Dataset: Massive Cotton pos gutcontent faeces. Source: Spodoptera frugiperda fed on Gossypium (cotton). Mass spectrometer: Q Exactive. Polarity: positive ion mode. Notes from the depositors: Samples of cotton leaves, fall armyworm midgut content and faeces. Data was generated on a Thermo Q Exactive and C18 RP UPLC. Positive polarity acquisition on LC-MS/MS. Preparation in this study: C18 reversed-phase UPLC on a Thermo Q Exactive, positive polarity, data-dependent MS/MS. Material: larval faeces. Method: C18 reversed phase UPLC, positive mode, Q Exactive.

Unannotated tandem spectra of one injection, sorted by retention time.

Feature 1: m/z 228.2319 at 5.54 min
|ProductMz|int (%)|
|:-:|:-:|
|77.1034|3|
|106.9510|3|
|119.9754|5|
|128.9509|3|
|187.0820|11|
|204.9283|8|
|205.0918|12|
|220.1004|4|
|228.2322|100|

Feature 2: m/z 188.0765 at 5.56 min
|ProductMz|int (%)|
|:-:|:-:|
|86.9933|46|
|105.0037|56|
|110.0092|18|
|113.9640|34|
|118.0352|12|
|128.0195|100|
|129.0399|9|
|141.9588|8|
|146.0298|78|
|147.0308|12|
|147.0502|67|
|159.9691|8|
|164.0404|11|
|165.0610|15|

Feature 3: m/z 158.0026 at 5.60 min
|ProductMz|int (%)|
|:-:|:-:|
|55.9538|5|
|56.9655|9|
|70.9423|8|
|74.8841|4|
|78.9975|10|
|95.9739|11|
|97.0080|17|
|106.9924|82|
|111.9686|81|
|117.0223|5|
|125.0027|100|
|129.9790|19|
|135.0329|8|
|139.9631|6|

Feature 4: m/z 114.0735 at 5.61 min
|ProductMz|int (%)|
|:-:|:-:|
|72.0814|5|
|72.9377|86|
|73.0474|64|
|90.9482|22|
|91.0578|100|

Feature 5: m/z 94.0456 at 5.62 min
|ProductMz|int (%)|
|:-:|:-:|
|51.9605|2|
|62.0245|38|
|71.0297|100|
|82.0145|3|
|94.0456|3|

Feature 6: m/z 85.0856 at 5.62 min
|ProductMz|int (%)|
|:-:|:-:|
|58.0658|60|
|69.0338|8|
|69.0705|100|
|71.0735|30|

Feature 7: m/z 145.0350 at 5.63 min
|ProductMz|int (%)|
|:-:|:-:|
|59.0409|6|
|62.9298|8|
|75.0266|8|
|84.9602|59|
|107.9354|6|
|121.9665|33|
|122.0194|100|

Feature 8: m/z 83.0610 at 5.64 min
|ProductMz|int (%)|
|:-:|:-:|
|52.9182|2|
|53.0028|3|
|53.0393|4|
|54.0062|3|
|55.0549|100|
|63.0233|2|
|71.0298|12|
|72.0284|3|
|83.0610|16|

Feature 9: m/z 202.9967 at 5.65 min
|ProductMz|int (%)|
|:-:|:-:|
|82.0143|32|
|84.9603|32|
|100.0248|36|
|113.9638|8|
|117.9798|6|
|118.0350|12|
|133.9750|33|
|143.9967|19|
|161.9715|7|
|162.0074|18|
|179.9811|100|
|184.9695|15|
|197.9918|78|
|198.1226|6|

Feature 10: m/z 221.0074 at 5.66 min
|ProductMz|int (%)|
|:-:|:-:|
|82.0144|17|
|84.9603|6|
|99.0036|8|
|100.0249|14|
|118.0350|6|
|118.9429|5|
|136.9534|5|
|138.9545|3|
|161.9701|6|
|174.9386|5|
|179.9813|100|
|197.9919|73|
|202.9969|6|
|203.0589|8|

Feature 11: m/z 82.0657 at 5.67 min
|ProductMz|int (%)|
|:-:|:-:|
|53.0029|91|
|53.9981|13|
|62.0244|25|
|67.9900|18|
|71.0297|100|
|82.0657|13|

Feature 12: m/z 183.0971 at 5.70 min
|ProductMz|int (%)|
|:-:|:-:|
|56.9429|4|
|72.9377|11|
|74.9535|1|
|88.9327|1|
|90.9482|4|
|97.9692|19|
|99.0037|10|
|113.9640|100|
|115.9796|1|
|118.9427|1|
|130.9666|2|
|131.9744|21|
|141.9587|36|
|159.9692|26|

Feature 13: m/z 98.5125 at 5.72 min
|ProductMz|int (%)|
|:-:|:-:|
|52.0476|14|
|56.9656|28|
|57.0454|15|
|63.9943|12|
|76.0182|12|
|77.9993|58|
|80.9934|15|
|87.0046|100|
|87.9096|12|
|97.0081|39|

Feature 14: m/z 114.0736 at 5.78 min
|ProductMz|int (%)|
|:-:|:-:|
|66.8828|2|
|66.9700|2|
|72.9378|31|
|73.0474|67|
|74.9821|2|
|90.9483|11|
|91.0011|4|
|91.0579|100|
|93.0369|2|
|96.0813|2|

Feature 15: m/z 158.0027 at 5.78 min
|ProductMz|int (%)|
|:-:|:-:|
|56.9655|5|
|58.0658|3|
|63.0028|3|
|70.9424|5|
|78.9977|14|
|95.9739|4|
|97.0080|14|
|102.0919|3|
|106.9923|70|
|111.9687|30|
|117.0224|3|
|125.0027|100|
|129.9791|6|
|158.0031|4|

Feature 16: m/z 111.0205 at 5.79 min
|ProductMz|int (%)|
|:-:|:-:|
|56.9655|10|
|60.0451|4|
|70.0132|1|
|74.9760|1|
|76.0181|2|
|77.9993|1|
|78.9996|13|
|79.0185|7|
|87.0047|1|
|88.0048|100|
|97.0100|17|

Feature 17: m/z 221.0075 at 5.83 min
|ProductMz|int (%)|
|:-:|:-:|
|82.0144|16|
|99.0036|2|
|100.0248|19|
|118.0351|4|
|138.9176|3|
|156.9280|5|
|161.9705|4|
|174.9384|6|
|174.9469|2|
|179.9812|100|
|197.9917|80|
|202.9968|9|
|203.0580|2|
|221.0079|2|

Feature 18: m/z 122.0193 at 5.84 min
|ProductMz|int (%)|
|:-:|:-:|
|56.9308|4|
|56.9654|18|
|61.0079|7|
|70.0133|54|
|79.0185|100|
|88.0238|7|
|97.0078|6|
|122.0195|95|

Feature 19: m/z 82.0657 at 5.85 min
|ProductMz|int (%)|
|:-:|:-:|
|53.0029|53|
|53.9981|8|
|62.0245|31|
|67.9900|4|
|71.0297|100|
|78.0093|3|
|80.0350|7|
|82.0657|8|

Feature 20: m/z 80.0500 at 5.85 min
|ProductMz|int (%)|
|:-:|:-:|
|53.0029|43|
|53.0335|4|
|53.9981|10|
|67.9899|6|
|74.9796|5|
|76.8800|5|
|80.0501|100|

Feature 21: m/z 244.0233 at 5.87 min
|ProductMz|int (%)|
|:-:|:-:|
|82.0144|11|
|100.0247|16|
|118.0354|5|
|122.0197|21|
|122.9567|9|
|161.9702|5|
|179.9812|100|
|197.9918|68|
|202.8949|6|
|202.9973|17|
|203.0590|9|
|220.9059|5|
|221.0075|5|
|221.0693|7|

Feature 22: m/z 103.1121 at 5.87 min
|ProductMz|int (%)|
|:-:|:-:|
|56.9655|30|
|58.9614|6|
|60.0451|37|
|61.0403|9|
|70.0132|13|
|71.0297|65|
|79.8754|6|
|80.0350|100|
|82.0143|36|
|84.9600|7|
|85.0847|15|
|86.0682|6|
|100.0247|85|
|101.0254|11|

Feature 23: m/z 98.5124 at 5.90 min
|ProductMz|int (%)|
|:-:|:-:|
|56.0501|6|
|56.9654|6|
|77.9993|62|
|87.0046|100|

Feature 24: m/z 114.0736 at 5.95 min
|ProductMz|int (%)|
|:-:|:-:|
|71.0296|2|
|72.9378|28|
|73.0474|77|
|75.0266|1|
|79.0548|2|
|90.9482|7|
|91.0009|5|
|91.0579|100|
|93.0372|2|
|100.0061|2|
|104.8513|1|
|114.0735|3|

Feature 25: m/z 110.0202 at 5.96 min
|ProductMz|int (%)|
|:-:|:-:|
|68.9940|1|
|72.9377|2|
|77.9994|68|
|87.0046|100|
|90.9482|1|
|96.0097|2|

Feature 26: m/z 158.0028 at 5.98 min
|ProductMz|int (%)|
|:-:|:-:|
|56.9655|3|
|63.0028|3|
|78.9976|11|
|95.9739|2|
|97.0080|17|
|106.9924|73|
|111.9686|8|
|115.9645|5|
|125.0027|100|
|129.9792|3|
|158.0029|4|

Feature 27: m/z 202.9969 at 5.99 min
|ProductMz|int (%)|
|:-:|:-:|
|82.0144|29|
|84.9602|14|
|100.0248|51|
|118.0351|11|
|133.9750|18|
|138.9866|18|
|143.9969|10|
|147.9916|13|
|156.9967|6|
|161.9700|4|
|162.0074|15|
|179.9812|100|
|182.0522|5|
|197.9918|63|

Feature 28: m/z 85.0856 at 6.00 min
|ProductMz|int (%)|
|:-:|:-:|
|58.0658|100|
|69.0705|84|
|70.0654|20|
|71.0736|29|

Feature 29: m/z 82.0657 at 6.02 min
|ProductMz|int (%)|
|:-:|:-:|
|51.0690|2|
|53.0029|27|
|53.9981|3|
|62.0245|30|
|67.9898|4|
|71.0297|100|
|82.0657|4|

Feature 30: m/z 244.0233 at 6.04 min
|ProductMz|int (%)|
|:-:|:-:|
|82.0144|12|
|100.0248|16|
|122.0195|10|
|122.9568|6|
|123.9651|3|
|161.9702|4|
|168.9127|3|
|179.9813|100|
|197.9917|72|
|202.8955|3|
|202.9972|17|
|220.9060|6|
|220.9238|4|
|221.0075|6|

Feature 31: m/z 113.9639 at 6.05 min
|ProductMz|int (%)|
|:-:|:-:|
|61.0111|1|
|71.0297|2|
|72.9378|26|
|73.0475|81|
|75.0267|2|
|90.9483|7|
|91.0011|3|
|91.0579|100|
|93.0371|2|
|100.0064|2|
|113.9642|4|

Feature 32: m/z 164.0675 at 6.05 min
|ProductMz|int (%)|
|:-:|:-:|
|82.0144|23|
|84.9486|2|
|100.0248|60|
|104.0090|7|
|118.0351|21|
|119.9752|3|
|122.0195|100|
|123.0405|3|
|131.8515|2|
|131.9786|2|
|140.0296|2|
|141.0330|3|
|141.0509|5|
|151.8109|2|

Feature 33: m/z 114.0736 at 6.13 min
|ProductMz|int (%)|
|:-:|:-:|
|61.0111|2|
|61.9423|1|
|63.9487|1|
|71.0297|5|
|72.9378|18|
|73.0474|89|
|74.9510|1|
|75.0266|2|
|90.9482|5|
|91.0011|3|
|91.0579|100|
|93.0370|2|
|114.0735|3|

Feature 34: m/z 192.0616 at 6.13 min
|ProductMz|int (%)|
|:-:|:-:|
|96.9954|4|
|99.0036|16|
|100.0248|4|
|110.0091|25|
|123.9646|35|
|128.0195|100|
|132.0039|6|
|138.9865|5|
|146.0297|8|
|146.9805|7|
|150.0145|15|
|151.0353|4|
|160.0503|9|
|169.0346|7|

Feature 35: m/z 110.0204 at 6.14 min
|ProductMz|int (%)|
|:-:|:-:|
|68.9941|2|
|72.9378|3|
|77.9994|80|
|87.0046|100|
|96.0097|3|

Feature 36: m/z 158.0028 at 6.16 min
|ProductMz|int (%)|
|:-:|:-:|
|60.9873|2|
|63.0026|3|
|78.9976|12|
|97.0081|17|
|106.9923|69|
|112.0757|2|
|115.9642|4|
|116.9620|2|
|116.9677|2|
|125.0027|100|
|130.0078|2|
|148.0188|1|
|158.0028|6|

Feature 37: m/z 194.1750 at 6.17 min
|ProductMz|int (%)|
|:-:|:-:|
|58.0659|21|
|73.0935|17|
|97.0473|20|
|100.0079|19|
|111.9689|31|
|112.0066|28|
|129.0203|25|
|130.0171|68|
|135.0441|100|
|141.9705|35|
|153.1302|18|
|158.0210|19|
|170.9729|56|
|183.7944|20|

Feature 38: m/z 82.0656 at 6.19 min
|ProductMz|int (%)|
|:-:|:-:|
|53.0029|11|
|59.0489|4|
|62.0245|38|
|62.0694|4|
|67.9900|3|
|68.9809|3|
|71.0298|100|
|80.0349|6|

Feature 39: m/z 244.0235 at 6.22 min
|ProductMz|int (%)|
|:-:|:-:|
|82.0144|19|
|100.0246|15|
|122.9565|4|
|133.9745|4|
|161.9707|6|
|179.9811|100|
|197.9917|73|
|202.9966|21|
|220.9062|7|
|220.9229|4|
|221.0074|6|
|221.9705|6|
|225.9957|5|
|241.9372|4|

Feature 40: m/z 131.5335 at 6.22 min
|ProductMz|int (%)|
|:-:|:-:|
|58.0261|5|
|62.9233|5|
|70.0514|5|
|78.9996|12|
|79.0184|8|
|80.9933|5|
|88.0048|100|
|91.0578|8|
|93.0374|6|
|97.0101|10|
|99.0037|27|
|104.0093|5|
|115.9646|12|
|122.0195|78|

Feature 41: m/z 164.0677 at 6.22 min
|ProductMz|int (%)|
|:-:|:-:|
|82.0143|41|
|100.0247|100|
|118.0352|30|
|122.0195|29|
|123.0406|9|
|140.0299|4|
|141.0508|8|

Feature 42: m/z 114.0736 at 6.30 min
|ProductMz|int (%)|
|:-:|:-:|
|61.0113|1|
|62.0245|2|
|71.0298|1|
|72.9378|14|
|73.0474|100|
|75.0266|2|
|90.9483|2|
|91.0010|5|
|91.0579|75|
|114.0736|2|

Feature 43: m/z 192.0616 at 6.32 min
|ProductMz|int (%)|
|:-:|:-:|
|82.0143|5|
|86.9933|3|
|96.9956|3|
|100.0247|7|
|105.9541|3|
|110.0090|28|
|123.9646|32|
|128.0195|100|
|146.0298|11|
|146.9804|7|
|150.0145|4|
|151.0356|5|
|157.9756|3|
|169.0346|10|

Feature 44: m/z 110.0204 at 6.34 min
|ProductMz|int (%)|
|:-:|:-:|
|68.9942|2|
|72.9377|2|
|77.9993|77|
|87.0046|100|
|90.9483|1|
|96.0097|2|

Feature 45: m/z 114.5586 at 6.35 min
|ProductMz|int (%)|
|:-:|:-:|
|57.0044|2|
|61.0110|2|
|62.9903|2|
|69.0704|2|
|71.0297|12|
|72.0814|3|
|73.0474|77|
|74.0470|8|
|74.0506|5|
|91.0012|2|
|91.0579|100|
|92.0573|12|
|92.0610|6|

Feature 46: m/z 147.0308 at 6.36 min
|ProductMz|int (%)|
|:-:|:-:|
|55.9652|5|
|64.9279|17|
|123.9645|96|
|124.0151|100|
|127.9918|6|

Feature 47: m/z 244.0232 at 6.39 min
|ProductMz|int (%)|
|:-:|:-:|
|58.0658|4|
|82.0144|12|
|100.0248|17|
|114.1218|4|
|128.9504|4|
|161.9707|9|
|162.0073|6|
|179.9812|100|
|192.1032|4|
|197.9916|72|
|202.8953|4|
|202.9967|20|
|220.9070|6|
|221.0069|6|

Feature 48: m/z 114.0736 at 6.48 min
|ProductMz|int (%)|
|:-:|:-:|
|61.0110|2|
|71.0297|4|
|72.9379|10|
|73.0474|100|
|75.0266|2|
|90.9483|3|
|91.0013|2|
|91.0579|80|
|114.0736|3|

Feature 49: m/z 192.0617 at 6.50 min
|ProductMz|int (%)|
|:-:|:-:|
|82.0144|7|
|86.9932|5|
|100.0249|8|
|110.0090|27|
|123.9645|23|
|128.0195|100|
|146.0300|11|
|146.9804|4|
|147.9912|3|
|151.0245|3|
|151.0352|7|
|160.0506|6|
|168.9401|4|
|169.0348|8|

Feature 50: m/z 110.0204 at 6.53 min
|ProductMz|int (%)|
|:-:|:-:|
|68.9941|2|
|72.9377|2|
|77.9994|90|
|87.0046|100|
|90.9480|2|
|96.0096|1|

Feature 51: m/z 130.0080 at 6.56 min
|ProductMz|int (%)|
|:-:|:-:|
|56.9406|5|
|57.0705|5|
|58.9439|4|
|68.9529|4|
|71.0297|7|
|78.9976|33|
|85.0073|5|
|97.0080|100|
|102.0135|5|
|120.0238|40|
|124.9404|4|
|130.0079|13|

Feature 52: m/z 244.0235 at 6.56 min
|ProductMz|int (%)|
|:-:|:-:|
|61.0913|4|
|82.0144|11|
|100.0247|13|
|102.9499|5|
|133.9749|6|
|161.9703|7|
|173.0825|5|
|174.9747|6|
|179.9812|100|
|187.9825|6|
|197.9918|67|
|202.9969|21|
|203.0219|5|
|220.9057|11|

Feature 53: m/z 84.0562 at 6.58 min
|ProductMz|int (%)|
|:-:|:-:|
|50.8958|7|
|53.0028|19|
|69.0308|7|
|84.0562|100|

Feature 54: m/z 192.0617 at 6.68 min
|ProductMz|int (%)|
|:-:|:-:|
|82.0144|7|
|86.9935|3|
|96.9956|3|
|100.0247|7|
|105.9544|3|
|110.0090|30|
|123.9647|23|
|128.0195|100|
|136.0869|3|
|146.0297|9|
|146.9803|5|
|151.0352|5|
|168.9401|5|
|169.0345|6|

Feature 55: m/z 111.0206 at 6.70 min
|ProductMz|int (%)|
|:-:|:-:|
|56.9655|4|
|57.9355|1|
|60.0451|2|
|70.0132|1|
|77.9995|2|
|78.9996|16|
|79.0185|6|
|87.0046|2|
|88.0049|100|
|97.0100|12|

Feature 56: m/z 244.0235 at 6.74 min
|ProductMz|int (%)|
|:-:|:-:|
|67.0456|5|
|82.0143|12|
|94.0652|6|
|100.0246|15|
|161.9703|5|
|179.9812|100|
|197.9917|61|
|202.9967|18|
|220.9057|10|
|221.0076|8|
|230.1583|6|
|234.8241|5|

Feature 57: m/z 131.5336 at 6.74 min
|ProductMz|int (%)|
|:-:|:-:|
|73.0474|7|
|78.9996|7|
|79.0184|9|
|88.0048|100|
|89.9404|6|
|91.0580|4|
|93.0371|6|
|97.0099|13|
|99.0037|20|
|109.0840|4|
|111.0204|6|
|115.9643|12|
|116.9722|4|
|122.0196|50|

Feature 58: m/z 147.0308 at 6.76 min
|ProductMz|int (%)|
|:-:|:-:|
|64.9280|8|
|71.0726|4|
|91.0547|20|
|119.0494|100|
|123.9645|60|
|124.0152|78|
|142.0253|6|

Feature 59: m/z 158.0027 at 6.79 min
|ProductMz|int (%)|
|:-:|:-:|
|56.9654|3|
|70.0657|3|
|74.9382|4|
|78.9975|13|
|95.0859|2|
|97.0081|16|
|106.9923|79|
|112.0760|3|
|115.9642|5|
|116.9674|4|
|125.0027|100|
|130.0082|2|
|148.0184|4|
|158.0028|7|

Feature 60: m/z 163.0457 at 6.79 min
|ProductMz|int (%)|
|:-:|:-:|
|57.0705|4|
|75.0847|2|
|89.0602|8|
|89.8796|2|
|96.1132|2|
|107.0705|2|
|121.9575|3|
|122.0196|10|
|135.0661|2|
|138.0342|2|
|139.9821|11|
|140.0298|100|
|145.0356|3|
|163.0457|80|

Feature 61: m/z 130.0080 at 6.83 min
|ProductMz|int (%)|
|:-:|:-:|
|68.9528|4|
|78.9976|35|
|82.0264|4|
|85.0073|4|
|85.9223|3|
|97.0081|100|
|99.9971|3|
|102.0133|5|
|106.9156|4|
|120.0238|32|
|130.0080|8|

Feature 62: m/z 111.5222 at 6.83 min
|ProductMz|int (%)|
|:-:|:-:|
|56.9655|5|
|60.0451|3|
|61.0449|1|
|78.9996|17|
|79.0184|5|
|79.9973|8|
|80.0348|2|
|88.0048|100|
|89.0025|59|
|97.0100|13|
|97.0476|2|
|98.0077|7|
|99.9498|1|

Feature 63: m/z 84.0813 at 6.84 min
|ProductMz|int (%)|
|:-:|:-:|
|53.0029|83|
|56.0501|100|
|84.0814|97|

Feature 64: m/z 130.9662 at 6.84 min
|ProductMz|int (%)|
|:-:|:-:|
|71.9300|15|
|75.0265|7|
|78.9996|17|
|79.0184|18|
|87.0158|7|
|88.0049|100|
|89.9403|20|
|93.0370|8|
|97.0099|24|
|107.9507|11|
|115.9643|9|
|125.8966|6|
|125.9610|13|
|130.9665|20|

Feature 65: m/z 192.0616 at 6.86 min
|ProductMz|int (%)|
|:-:|:-:|
|50.9828|2|
|72.0449|2|
|82.0144|5|
|86.9934|2|
|100.0247|8|
|110.0091|28|
|123.9646|20|
|128.0195|100|
|146.0298|11|
|146.9804|5|
|151.0354|5|
|158.8639|2|
|168.9404|3|
|169.0345|7|

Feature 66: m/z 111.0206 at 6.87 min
|ProductMz|int (%)|
|:-:|:-:|
|56.9655|5|
|60.0451|3|
|70.0133|2|
|77.9992|1|
|78.9996|16|
|79.0185|7|
|88.0048|100|
|97.0100|11|

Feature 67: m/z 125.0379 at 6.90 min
|ProductMz|int (%)|
|:-:|:-:|
|83.0610|43|
|84.0640|47|
|102.0224|100|
|118.8599|48|

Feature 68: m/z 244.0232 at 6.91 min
|ProductMz|int (%)|
|:-:|:-:|
|62.9337|6|
|82.0144|6|
|94.0655|8|
|100.0247|9|
|160.0026|6|
|161.9703|8|
|174.9766|7|
|179.9811|100|
|197.9917|65|
|202.8952|7|
|202.9968|16|
|222.2232|8|

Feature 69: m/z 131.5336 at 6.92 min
|ProductMz|int (%)|
|:-:|:-:|
|54.9226|3|
|73.0474|8|
|78.9995|17|
|79.0184|5|
|80.9931|6|
|88.0048|100|
|91.0580|8|
|97.0099|8|
|99.0037|24|
|104.0088|6|
|111.0203|7|
|115.9643|10|
|122.0195|56|
|128.8503|4|

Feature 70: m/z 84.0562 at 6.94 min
|ProductMz|int (%)|
|:-:|:-:|
|53.0029|12|
|65.0515|4|
|84.0562|100|

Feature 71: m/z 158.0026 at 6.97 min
|ProductMz|int (%)|
|:-:|:-:|
|56.9653|2|
|74.9381|2|
|78.9976|10|
|97.0081|16|
|106.9923|67|
|112.0758|3|
|115.9642|5|
|116.9614|2|
|116.9680|2|
|125.0027|100|
|131.9544|1|
|133.9743|2|
|148.0186|2|
|158.0029|4|

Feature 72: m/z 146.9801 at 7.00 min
|ProductMz|int (%)|
|:-:|:-:|
|91.0547|26|
|119.0494|100|
|123.9646|67|
|124.0151|91|
|134.8581|7|

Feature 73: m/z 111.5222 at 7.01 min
|ProductMz|int (%)|
|:-:|:-:|
|56.9654|5|
|60.0450|2|
|78.9996|18|
|79.0184|5|
|79.9972|12|
|84.0777|1|
|88.0048|100|
|89.0025|61|
|97.0099|13|
|98.0078|10|
|108.0161|1|

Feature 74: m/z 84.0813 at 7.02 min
|ProductMz|int (%)|
|:-:|:-:|
|53.0029|39|
|56.0501|39|
|58.0229|24|
|67.9233|25|
|84.0813|100|

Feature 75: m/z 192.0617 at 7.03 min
|ProductMz|int (%)|
|:-:|:-:|
|68.9828|3|
|82.0143|5|
|86.9934|3|
|96.9954|3|
|100.0246|8|
|110.0091|31|
|117.0200|3|
|123.9645|19|
|128.0195|100|
|146.0300|11|
|146.9803|4|
|151.0239|3|
|151.0353|5|
|169.0346|6|

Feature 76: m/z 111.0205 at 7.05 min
|ProductMz|int (%)|
|:-:|:-:|
|56.9655|5|
|60.0451|4|
|69.9943|1|
|77.9994|1|
|78.9996|18|
|79.0183|4|
|87.0047|2|
|88.0048|100|
|97.0100|13|

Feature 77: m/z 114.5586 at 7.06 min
|ProductMz|int (%)|
|:-:|:-:|
|61.0110|3|
|62.0244|6|
|69.9612|2|
|71.0298|14|
|72.0815|4|
|73.0474|100|
|74.0470|15|
|74.0507|7|
|75.0267|3|
|90.0574|3|
|91.0005|3|
|91.0579|70|
|92.0574|9|
|92.0610|5|

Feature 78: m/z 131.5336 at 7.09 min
|ProductMz|int (%)|
|:-:|:-:|
|56.9654|3|
|73.0474|8|
|78.9996|17|
|79.0184|7|
|80.9933|4|
|88.0048|100|
|91.0577|7|
|97.0101|12|
|99.0037|16|
|104.0092|4|
|111.0205|3|
|115.9643|11|
|116.9721|4|
|122.0195|35|

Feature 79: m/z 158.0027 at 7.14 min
|ProductMz|int (%)|
|:-:|:-:|
|63.0028|3|
|74.9380|3|
|78.9976|10|
|95.0860|2|
|97.0080|16|
|99.0290|2|
|106.9923|71|
|112.0762|3|
|115.9644|7|
|116.9678|5|
|125.0028|100|
|130.0082|2|
|148.0185|3|
|158.0032|4|

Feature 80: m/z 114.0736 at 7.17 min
|ProductMz|int (%)|
|:-:|:-:|
|59.0467|1|
|61.0111|2|
|62.0244|2|
|64.9940|1|
|71.0298|3|
|72.9376|5|
|73.0474|100|
|75.0267|2|
|79.0547|3|
|90.9482|1|
|91.0009|3|
|91.0579|68|
|96.0814|2|
|97.0514|1|

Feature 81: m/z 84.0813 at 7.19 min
|ProductMz|int (%)|
|:-:|:-:|
|53.0029|26|
|56.0502|83|
|59.9706|24|
|84.0813|100|

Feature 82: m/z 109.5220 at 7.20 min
|ProductMz|int (%)|
|:-:|:-:|
|67.0549|1|
|68.9942|2|
|72.9378|2|
|77.0017|2|
|77.9994|77|
|86.0070|2|
|87.0046|100|
|90.9482|1|
|96.0097|1|

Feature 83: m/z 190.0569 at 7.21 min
|ProductMz|int (%)|
|:-:|:-:|
|68.9827|4|
|82.0143|6|
|86.9932|4|
|96.9956|3|
|100.0247|5|
|110.0090|29|
|123.9646|17|
|128.0195|100|
|146.0299|8|
|146.9801|4|
|151.0353|6|
|168.9402|3|
|168.9982|2|
|169.0349|4|

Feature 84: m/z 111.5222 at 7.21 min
|ProductMz|int (%)|
|:-:|:-:|
|50.9039|1|
|55.9743|1|
|56.9655|6|
|60.0450|3|
|78.9996|26|
|79.0184|4|
|79.9973|12|
|88.0048|100|
|89.0025|68|
|97.0101|10|
|98.0077|8|

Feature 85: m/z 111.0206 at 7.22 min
|ProductMz|int (%)|
|:-:|:-:|
|56.9655|5|
|60.0450|4|
|70.0131|2|
|77.9993|1|
|78.9995|20|
|79.0184|5|
|88.0048|100|
|89.0069|1|
|97.0099|11|

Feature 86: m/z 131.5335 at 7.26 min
|ProductMz|int (%)|
|:-:|:-:|
|73.0474|4|
|78.9994|14|
|79.0185|10|
|84.0157|3|
|88.0048|100|
|91.0579|7|
|97.0101|13|
|99.0037|14|
|100.0142|3|
|104.0092|4|
|115.9644|14|
|116.9723|5|
|122.0195|35|

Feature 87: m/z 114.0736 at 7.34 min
|ProductMz|int (%)|
|:-:|:-:|
|62.0244|1|
|71.0297|4|
|72.9378|5|
|73.0474|100|
|75.0268|2|
|91.0010|4|
|91.0579|70|
|114.0737|5|

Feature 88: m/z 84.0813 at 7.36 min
|ProductMz|int (%)|
|:-:|:-:|
|53.0029|26|
|56.0501|74|
|57.0534|22|
|58.9021|24|
|84.0811|100|

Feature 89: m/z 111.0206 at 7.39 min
|ProductMz|int (%)|
|:-:|:-:|
|56.9655|5|
|60.0450|3|
|70.0135|1|
|77.9995|1|
|78.9995|18|
|79.0185|5|
|87.0045|2|
|88.0048|100|
|97.0099|14|

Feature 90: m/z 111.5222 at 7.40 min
|ProductMz|int (%)|
|:-:|:-:|
|56.9654|5|
|60.0449|2|
|78.9995|14|
|79.0184|8|
|79.9972|14|
|87.9704|2|
|88.0048|100|
|89.0025|65|
|97.0099|12|
|98.0077|12|

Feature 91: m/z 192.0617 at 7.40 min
|ProductMz|int (%)|
|:-:|:-:|
|68.9826|2|
|82.0143|6|
|86.9932|4|
|100.0247|7|
|110.0090|29|
|123.9646|19|
|128.0195|100|
|146.0299|13|
|146.9801|3|
|151.0242|3|
|151.0351|8|
|168.9398|5|
|169.0350|9|
|169.0524|2|
